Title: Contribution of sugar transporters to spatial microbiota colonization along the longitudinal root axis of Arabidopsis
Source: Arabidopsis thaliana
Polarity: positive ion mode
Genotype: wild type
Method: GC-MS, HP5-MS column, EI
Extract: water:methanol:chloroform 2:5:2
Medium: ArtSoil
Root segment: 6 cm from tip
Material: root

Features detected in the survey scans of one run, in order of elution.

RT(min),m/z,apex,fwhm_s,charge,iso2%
17.07,172.103,1.5e4,2,-,-
17.07,394.198,1.4e4,2,-,-
17.07,217.092,1.2e4,2,1,-
17.07,149.061,1.2e4,52,-,-
17.07,364.193,9.7e3,2,-,-
17.07,189.083,8.2e3,2,1,-
17.07,365.197,7.2e3,2,-,-
17.07,393.191,6.8e3,2,-,-
17.07,305.144,6.6e3,2,-,-
17.07,221.093,5.0e3,2,-,-
17.07,173.099,4.7e3,2,-,-
17.07,147.179,4.4e3,125,-,-
17.07,143.058,4.1e3,2,-,-
17.07,89.044,4.0e3,2,1,-
17.07,277.157,4.0e3,2,-,-
17.07,306.148,3.1e3,2,-,-
17.07,231.106,3.0e3,2,-,-
17.07,177.118,2.6e3,2,-,-
17.07,171.056,2.4e3,2,-,-
17.07,117.043,3.0e3,6,-,-
17.08,129.041,4.1e3,4,-,-
17.09,81.036,8.8e3,2,-,-
17.09,204.107,3.9e3,4,-,-
17.09,331.170,6.7e3,2,-,-
17.09,233.112,2.9e3,2,-,-
17.12,78.027,4.9e3,26,-,-
17.12,206.084,2.3e3,2,-,-
17.14,252.186,3.6e3,1,-,-
17.16,84.047,8.9e3,2,1,6
17.16,135.061,4.2e3,2,-,-
17.16,110.064,3.8e3,2,-,-
17.16,158.070,2.7e3,2,-,-
17.16,69.044,2.5e3,2,-,-
17.16,202.097,2.4e3,2,-,-
17.16,130.038,4.0e3,2,-,-
17.16,252.127,2.8e3,2,-,-
17.17,342.030,3.9e3,2,-,-
17.17,281.062,1.6e4,2,1,20
17.17,221.093,1.6e4,2,1,13
17.17,401.002,4.2e3,2,-,-
17.17,295.113,4.1e3,1,-,-
17.17,267.011,3.4e3,2,-,-
17.17,415.053,3.2e3,2,1,-
17.17,503.126,2.6e3,2,1,43
17.17,341.032,1.0e4,2,1,23
17.19,217.102,2.4e3,1,-,-
17.25,217.106,2.7e3,2,-,-
17.26,368.180,4.3e3,2,-,-
17.26,133.036,2.5e3,3,-,-
17.26,206.085,2.5e3,2,-,-
17.27,221.074,7.6e3,2,-,-
17.27,295.096,3.1e3,1,-,-
17.32,217.108,2.8e3,2,-,-
17.34,217.105,2.8e3,1,-,-
17.36,217.108,3.0e3,1,-,-
17.38,217.104,2.7e3,2,-,-
17.42,393.176,2.7e3,1,1,-
17.47,78.028,4.8e3,30,-,-
17.49,205.113,2.9e3,3,-,-
17.50,217.113,6.5e3,4,-,-
17.50,319.169,5.0e3,3,-,-
17.51,290.135,1.3e4,2,1,12
17.53,131.089,2.9e3,2,-,-
17.58,223.093,3.2e3,2,-,-
17.58,295.114,1.2e4,2,1,20
17.58,281.062,1.1e4,2,1,21
17.58,369.136,8.9e3,1,1,27
17.58,222.093,5.5e3,2,-,-
17.58,223.089,3.7e3,1,1,-
17.58,355.083,3.2e3,2,-,-
17.58,341.031,2.9e3,2,1,27
17.58,208.042,2.8e3,2,-,-
17.58,355.085,3.5e3,2,-,-
17.59,217.112,4.5e3,3,-,-
17.60,245.112,3.3e3,2,1,-
17.60,319.169,2.4e3,2,-,-
17.62,113.100,2.3e3,2,-,-
17.67,355.352,5.3e3,2,1,8
17.68,204.107,6.1e3,4,-,-
17.70,315.114,1.5e4,2,1,15
17.71,217.113,8.6e3,3,-,-
17.71,218.116,2.3e3,3,-,-
17.71,299.083,1.2e4,2,1,17
17.71,357.126,3.4e3,2,-,-
17.71,129.040,3.2e3,3,-,-
17.72,387.156,1.2e4,2,1,22
17.72,247.126,2.3e3,2,-,-
17.77,72.046,4.7e3,4,-,-
17.79,189.084,2.4e3,2,-,-
17.79,103.060,2.9e3,3,-,-
17.79,105.073,2.4e3,2,-,-
17.79,315.114,1.3e4,2,1,14
17.79,217.113,1.2e4,2,-,-
17.79,131.040,6.5e3,100,-,-
17.79,204.106,5.1e3,3,-,-
17.79,218.116,3.5e3,3,-,-
17.79,331.152,3.0e3,1,-,-
17.79,101.045,2.4e3,2,-,-
17.79,211.010,2.4e3,2,-,-
17.80,357.127,1.1e4,2,1,15
17.80,247.127,7.9e3,2,1,-
17.80,471.181,6.5e3,2,1,22
17.80,129.074,6.5e3,2,-,-
17.80,160.085,5.2e3,2,-,-
17.80,129.040,4.6e3,2,-,-
17.80,157.074,4.1e3,2,-,-
17.80,133.020,3.8e3,3,-,-
17.80,191.099,3.8e3,1,1,-
17.80,314.106,3.7e3,2,-,-
17.80,133.052,3.3e3,1,-,-
17.80,161.091,3.2e3,2,-,-
17.80,89.044,3.0e3,2,-,-
17.80,130.073,2.9e3,2,-,-
17.80,283.052,2.4e3,2,1,-
17.84,217.107,3.7e3,3,-,-
17.87,470.165,4.2e3,2,-,-
17.89,285.289,6.2e3,1,-,-
17.89,285.287,5.8e3,1,-,-
17.89,129.091,3.2e3,1,-,-
17.89,69.071,2.8e3,3,-,-
17.89,61.028,2.8e3,1,-,-
17.92,133.019,2.3e3,3,-,-
17.92,387.156,8.8e3,2,1,23
17.92,299.082,6.7e3,2,1,14
17.92,217.109,4.8e3,3,-,-
17.92,315.114,3.6e3,3,1,-
17.98,111.048,2.6e3,2,1,-
17.99,129.060,4.9e3,2,-,-
18.03,217.102,3.1e3,1,-,-
18.06,217.112,1.1e4,2,1,-
18.06,204.107,8.5e3,2,-,-
18.06,292.144,4.8e3,2,-,-
18.06,375.160,3.1e3,2,-,-
18.06,219.124,2.6e3,2,-,-
18.06,205.107,2.4e3,2,-,-
18.06,129.071,2.3e3,2,-,-
18.06,305.150,3.3e3,2,1,16
18.07,239.188,2.8e3,2,1,-
18.10,131.079,7.4e3,3,1,-
18.10,128.057,6.4e3,2,-,-
18.10,116.057,6.0e3,2,-,-
18.10,338.299,5.0e3,2,1,7
18.10,144.089,6.1e3,2,-,-
18.12,295.115,6.4e3,2,1,18
18.12,267.011,4.9e3,2,1,26
18.12,208.042,3.2e3,2,-,-
18.12,416.054,2.7e3,2,-,-
18.12,209.036,2.3e3,3,-,-
18.12,341.030,1.5e4,2,1,24
18.12,295.113,6.6e3,2,1,18
18.12,415.053,5.8e3,2,-,-
18.12,401.002,4.9e3,2,1,25
18.12,421.222,4.4e3,2,1,18
18.12,326.985,4.2e3,2,-,-
18.12,369.136,3.5e3,2,1,25
18.12,325.002,3.3e3,2,1,-
18.12,117.041,3.0e3,2,-,-
18.12,265.034,2.9e3,2,-,-
18.12,191.098,1.5e4,2,1,9
18.12,331.170,1.3e4,2,1,21
18.12,259.127,6.0e3,2,1,-
18.12,205.111,5.2e3,2,-,-
18.12,305.153,3.6e3,2,-,-
18.13,217.114,1.6e4,2,1,11
18.13,319.169,4.4e3,2,1,20
18.13,307.167,3.7e3,2,-,-
18.13,103.060,3.7e3,3,-,-
18.13,262.137,2.8e3,2,-,-
18.13,169.076,2.4e3,2,-,-
18.13,204.107,1.2e4,2,-,-
18.13,91.057,5.6e3,2,1,-
18.13,189.083,2.4e3,3,-,-
18.15,387.157,2.5e3,2,-,-
18.15,299.083,3.0e3,5,1,-
18.20,78.028,4.6e3,17,-,-
18.23,78.028,4.5e3,3,-,-
18.25,117.041,8.1e3,2,1,9
18.25,369.332,4.2e3,1,-,-
18.25,129.044,3.8e3,2,-,-
18.26,131.077,3.5e3,2,-,-
18.28,307.167,2.7e3,2,1,-
18.28,331.169,4.3e3,2,1,25
18.28,262.138,2.5e3,1,-,-
18.29,217.113,1.1e4,2,1,10
18.29,191.099,5.4e3,2,-,-
18.29,319.170,3.4e3,2,1,14
18.34,217.112,8.2e3,2,-,-
18.34,191.098,4.6e3,3,1,-
18.34,331.169,3.8e3,2,-,-
18.37,182.083,2.3e3,1,-,-
18.39,127.029,2.5e3,32,-,-
18.40,129.074,2.6e3,8,-,-
18.40,263.122,2.5e3,1,1,-
18.40,117.041,2.3e3,2,-,-
18.41,197.070,1.3e4,2,1,-
18.41,331.169,1.3e4,2,1,19
18.41,169.074,8.2e3,2,1,-
18.41,270.120,7.2e3,2,-,-
18.41,361.181,5.4e3,2,1,16
18.41,173.069,5.0e3,2,1,10
18.41,233.111,4.9e3,2,1,12
18.41,189.082,4.5e3,2,1,-
18.41,271.110,4.1e3,2,-,-
18.41,129.041,3.3e3,3,-,-
18.41,103.060,4.0e3,2,-,-
18.41,205.110,3.1e3,2,-,-
18.43,299.082,1.9e4,2,1,15
18.43,387.156,1.4e4,2,1,-
18.43,389.143,6.8e3,2,1,15
18.43,191.098,5.3e3,4,1,12
18.43,343.169,2.4e3,2,-,-
18.43,433.220,2.4e3,2,1,24
18.45,204.107,9.2e3,5,-,-
18.45,217.112,1.3e4,5,1,-
18.46,105.037,5.4e3,2,-,-
18.47,91.057,3.2e3,2,-,-
18.52,295.114,1.1e4,2,1,24
18.52,78.030,4.5e3,13,-,-
18.52,370.137,3.6e3,2,-,-
18.52,208.041,2.8e3,4,-,-
18.52,281.061,9.9e3,2,1,22
18.52,369.136,7.2e3,2,-,-
18.52,355.083,3.1e3,2,1,27
18.53,204.107,2.0e4,2,1,9
18.53,133.019,2.4e3,6,-,-
18.53,361.180,8.7e3,2,1,14
18.53,217.113,8.0e3,2,-,-
18.53,218.118,2.9e3,1,-,-
18.58,217.106,4.0e3,4,-,-
18.65,430.192,3.4e3,1,1,16
18.66,217.109,4.4e3,5,-,-
18.77,165.134,5.6e3,1,-,-
18.77,217.108,4.5e3,5,-,-
18.80,78.032,4.7e3,17,-,-
18.80,131.090,2.6e3,1,-,-
18.83,205.108,6.6e3,2,-,-
18.84,275.158,5.0e3,1,1,11
18.84,169.074,4.6e3,1,-,-
18.84,320.177,3.4e3,2,-,-
18.84,189.083,2.4e3,2,-,-
18.84,191.098,3.9e3,2,-,-
18.84,271.127,3.6e3,2,1,-
18.84,129.040,2.5e3,7,-,-
18.84,166.074,5.3e3,1,-,-
18.84,218.114,2.9e3,3,-,-
18.87,253.026,2.6e3,32,-,-
18.88,127.029,2.6e3,34,-,-
18.89,204.108,1.3e4,2,-,-
18.90,450.202,4.5e3,2,1,-
18.92,97.105,6.5e3,2,1,-
18.92,83.088,5.3e3,2,-,-
18.92,69.072,5.0e3,2,-,-
18.92,93.040,4.0e3,2,-,-
18.92,71.088,2.9e3,2,-,-
18.92,89.045,2.9e3,2,1,-
18.92,67.057,2.6e3,2,-,-
18.92,101.045,2.4e3,2,-,-
18.92,401.397,5.2e3,1,1,9
18.92,273.145,5.2e3,1,-,-
18.92,363.196,4.5e3,1,1,19
18.92,117.076,4.0e3,2,-,-
18.92,157.075,3.9e3,2,1,-
18.92,111.120,3.7e3,2,1,-
18.92,129.075,3.3e3,2,-,-
18.92,319.170,3.1e3,2,1,-
18.92,91.058,2.7e3,3,-,-
18.92,61.013,2.6e3,3,-,-
18.92,257.113,2.5e3,2,1,-
18.98,143.060,2.5e3,2,-,-
18.99,84.084,1.1e4,2,-,-
18.99,169.074,9.4e3,2,1,-
18.99,191.098,6.8e3,2,1,-
18.99,103.060,6.0e3,2,1,-
18.99,129.041,5.0e3,2,-,-
18.99,319.169,4.9e3,2,1,-
18.99,189.083,4.9e3,2,-,-
18.99,133.020,4.2e3,3,-,-
18.99,117.041,4.2e3,3,-,-
18.99,200.118,3.8e3,2,-,-
18.99,100.079,3.0e3,1,-,-
18.99,305.151,2.9e3,2,-,-
18.99,229.117,2.5e3,1,-,-
18.99,172.121,1.8e4,2,1,6
18.99,204.107,1.2e4,2,-,-
18.99,243.131,7.9e3,2,1,-
18.99,271.127,7.4e3,2,1,16
18.99,129.076,7.3e3,2,-,-
18.99,205.110,4.8e3,3,-,-
18.99,331.169,3.5e3,2,-,-
18.99,157.074,3.3e3,3,-,-
18.99,82.069,3.2e3,2,-,-
18.99,305.155,2.8e3,2,-,-
18.99,289.162,2.8e3,2,-,-
18.99,78.036,5.2e3,13,-,-
18.99,184.086,2.8e3,2,-,-
18.99,229.114,2.7e3,2,-,-
19.01,295.114,1.0e4,2,1,21
19.01,267.011,7.3e3,2,1,-
19.01,208.042,5.2e3,3,-,-
19.01,369.135,5.0e3,2,1,26
19.01,460.975,2.9e3,2,1,32
19.01,475.023,2.6e3,2,1,40
19.01,341.032,1.9e4,2,1,23
19.01,415.053,8.8e3,2,1,28
19.01,267.014,8.0e3,2,-,-
19.01,401.003,7.0e3,2,1,-
19.01,326.986,5.8e3,1,-,-
19.01,577.149,4.0e3,2,-,-
19.01,209.038,3.5e3,3,-,-
19.01,265.033,3.4e3,2,-,-
19.01,578.150,2.8e3,1,-,-
19.01,399.022,2.8e3,2,1,-
19.01,279.082,2.3e3,2,-,-
19.01,325.002,4.1e3,2,-,-
19.06,133.020,2.3e3,2,-,-
19.06,78.034,4.4e3,5,-,-
19.13,78.033,4.3e3,6,-,-
19.16,361.181,8.0e3,2,1,21
19.17,133.020,2.5e3,7,-,-
19.17,332.169,2.5e3,2,-,-
19.17,205.110,2.3e3,3,-,-
19.17,217.111,8.9e3,2,-,-
19.17,331.170,8.4e3,2,-,-
19.17,204.107,7.9e3,3,-,-
19.17,183.090,7.0e3,2,1,-
19.17,169.074,3.4e3,2,-,-
19.17,189.084,3.4e3,2,1,-
19.17,233.111,3.0e3,2,1,-
19.17,173.069,2.9e3,2,-,-
19.17,129.074,2.8e3,3,-,-
19.17,218.116,2.7e3,3,-,-
19.17,129.041,2.7e3,2,-,-
19.17,191.098,3.2e3,4,-,-
19.17,219.125,2.7e3,1,-,-
19.22,371.312,7.3e3,1,1,8
19.22,217.104,5.0e3,2,-,-
19.34,78.033,5.0e3,9,-,-
19.35,361.182,4.4e3,2,1,17
19.35,254.124,3.5e3,2,-,-
19.35,217.107,5.8e3,9,-,-
19.38,78.035,4.5e3,4,-,-
19.40,222.093,3.8e3,2,-,-
19.40,221.093,1.5e4,2,-,-
19.40,295.114,8.8e3,2,1,19
19.40,369.136,7.5e3,2,1,24
19.40,355.083,3.1e3,3,-,-
19.44,133.019,2.4e3,4,-,-
19.44,204.107,5.9e3,5,-,-
19.44,219.130,5.3e3,2,-,-
19.44,535.247,5.2e3,2,1,27
19.45,117.076,5.7e3,1,-,-
19.45,129.075,3.5e3,2,-,-
19.46,129.042,1.3e4,2,1,-
19.46,131.044,5.1e3,2,-,-
19.47,397.364,1.6e4,2,1,9
19.47,412.390,5.5e3,1,1,13
19.47,145.073,4.1e3,2,-,-
19.47,415.376,2.7e3,2,1,-
19.47,69.072,2.4e3,2,-,-
19.47,132.061,2.4e3,1,-,-
19.48,217.105,5.0e3,4,-,-
19.48,361.182,2.6e3,2,-,-
19.50,133.020,2.3e3,2,-,-
19.57,133.024,2.4e3,1,-,-
19.59,133.021,2.4e3,1,-,-
19.60,217.101,3.7e3,2,-,-
19.60,217.106,3.9e3,2,-,-
19.64,361.181,2.8e3,2,1,-
19.64,217.105,4.8e3,10,-,-
19.64,133.025,2.3e3,2,-,-
19.72,133.026,2.3e3,2,-,-
19.74,78.034,4.3e3,2,-,-
19.76,78.035,4.7e3,21,-,-
19.83,367.173,1.1e4,2,-,-
19.84,91.059,1.7e4,2,1,-
19.84,265.118,1.5e4,2,-,-
19.84,148.179,1.2e4,2,-,-
19.84,135.032,1.1e4,2,-,-
19.84,202.096,1.1e4,2,-,-
19.84,154.082,9.8e3,2,-,-
19.84,335.165,9.4e3,2,1,-
19.84,310.138,6.3e3,2,2,-
19.84,380.178,4.1e3,1,-,-
19.84,285.135,4.1e3,1,-,-
19.84,60.033,3.9e3,2,-,-
19.84,421.213,3.8e3,2,-,-
19.84,469.218,3.2e3,2,-,-
19.84,475.234,2.8e3,2,-,-
19.84,330.158,2.8e3,2,-,-
19.84,175.060,2.0e4,2,1,-
19.84,289.135,1.8e4,2,-,-
19.84,145.069,1.8e4,2,-,-
19.84,304.160,1.8e4,2,-,-
19.84,242.119,1.8e4,2,-,-
19.84,228.134,1.6e4,2,-,-
19.84,76.032,1.6e4,2,-,-
19.84,72.041,1.6e4,2,-,-
19.84,256.102,1.6e4,2,-,-
19.84,275.124,1.6e4,2,-,-
19.84,116.033,1.5e4,2,-,-
